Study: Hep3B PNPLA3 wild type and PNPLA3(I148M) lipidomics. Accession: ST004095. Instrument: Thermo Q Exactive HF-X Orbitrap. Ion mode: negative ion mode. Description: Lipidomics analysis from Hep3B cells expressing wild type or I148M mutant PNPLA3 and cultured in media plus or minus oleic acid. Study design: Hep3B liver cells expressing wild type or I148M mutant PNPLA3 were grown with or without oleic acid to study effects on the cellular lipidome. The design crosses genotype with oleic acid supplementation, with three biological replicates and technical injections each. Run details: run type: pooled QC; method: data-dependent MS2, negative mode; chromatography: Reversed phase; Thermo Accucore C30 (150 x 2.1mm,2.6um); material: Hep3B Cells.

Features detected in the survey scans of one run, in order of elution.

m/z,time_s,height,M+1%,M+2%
326.9036,87,2.0e4,-,-
309.1743,90,6.4e4,-,-
258.9162,94,2.1e4,-,-
320.8865,94,1.5e4,-,-
311.1688,95,1.2e5,19,5
320.8865,95,1.6e4,-,-
555.2730,96,4.5e4,-,-
556.2766,97,1.6e4,-,-
249.1496,98,3.6e4,19,-
353.2006,99,4.5e4,19,-
258.9160,99,2.0e4,-,-
320.8864,99,1.6e4,-,-
258.9160,102,2.2e4,-,-
397.2266,102,2.6e4,-,-
320.8863,102,1.9e4,-,-
512.2995,104,2.3e4,31,-
391.2856,106,1.8e4,-,-
320.8863,106,2.0e4,-,-
258.9159,107,2.1e4,-,-
446.9057,108,1.6e4,-,-
293.1795,108,6.2e4,-,-
524.2784,109,3.2e4,-,-
258.9160,109,2.2e4,-,-
372.9016,110,1.4e4,-,-
394.8909,111,2.4e4,-,-
258.9159,111,2.1e4,-,-
325.1843,111,7.1e4,23,-
250.1448,112,8.3e4,-,-
326.9035,112,2.3e4,-,-
588.3311,113,1.9e4,-,-
539.3188,113,1.5e4,-,-
251.1481,114,1.5e4,-,-
538.3152,114,5.0e4,-,-
450.2628,114,1.7e4,32,-
500.2785,116,7.0e4,25,-
320.8864,116,1.7e4,-,-
326.9037,116,2.1e4,-,-
258.9160,116,2.0e4,-,-
320.8863,118,1.7e4,-,-
387.1563,119,1.8e4,-,-
225.8971,119,1.5e4,-,-
258.9160,120,1.8e4,-,-
320.8864,120,1.6e4,-,-
320.8863,121,1.6e4,-,-
320.8864,123,1.8e4,-,-
258.9159,124,2.2e4,-,-
483.2731,124,1.7e4,-,-
320.8862,126,1.6e4,-,-
526.3150,126,1.7e4,-,-
326.9035,128,2.3e4,-,-
320.8863,128,1.7e4,-,-
394.8910,130,2.1e4,-,-
320.8863,130,1.5e4,-,-
337.2056,130,2.8e4,18,-
326.9036,132,2.3e4,-,-
320.8863,133,2.0e4,-,-
258.9160,134,2.0e4,-,-
509.2885,134,1.2e5,26,-
264.1607,134,1.7e4,-,-
339.1999,139,2.8e4,-,-
258.9160,140,2.0e4,-,-
381.2318,142,1.8e4,-,-
473.2824,148,3.5e4,-,-
258.9159,149,2.4e4,-,-
294.9533,150,1.5e4,-,-
214.6183,151,2.5e4,-,-
372.9011,153,1.7e4,-,-
221.9989,153,1.5e4,-,-
329.0468,153,5.8e4,-,-
744.2931,153,2.0e4,-,-
738.2766,153,1.5e4,-,-
214.6167,154,3.4e4,-,-
239.9897,154,1.4e4,-,-
608.3182,155,6.0e4,30,-
1265.9803,155,2.0e4,-,-
255.2328,155,1.8e4,-,-
676.3055,155,3.1e4,-,-
302.8308,156,1.7e4,-,-
481.3129,156,6.9e4,-,-
1165.9869,156,1.9e4,-,-
262.9761,156,1.4e4,-,-
239.1285,156,1.9e4,-,-
277.0115,156,1.4e4,-,-
394.8908,157,2.7e4,-,-
210.8836,157,2.3e4,-,-
484.3318,157,1.5e4,-,-
238.9289,157,1.4e4,-,-
211.0972,157,1.8e4,-,-
302.8271,157,1.4e4,-,-
221.9990,158,1.7e4,-,-
393.0003,158,1.6e4,-,-
232.9863,158,1.6e4,-,-
1065.9943,158,1.5e4,-,-
308.9979,158,1.5e4,-,-
214.6251,158,3.3e4,44,-
206.9722,158,2.2e4,-,-
226.9655,158,1.7e4,-,-
375.0524,158,6.2e4,-,-
225.8969,158,1.6e4,-,-
588.2532,159,1.8e4,-,-
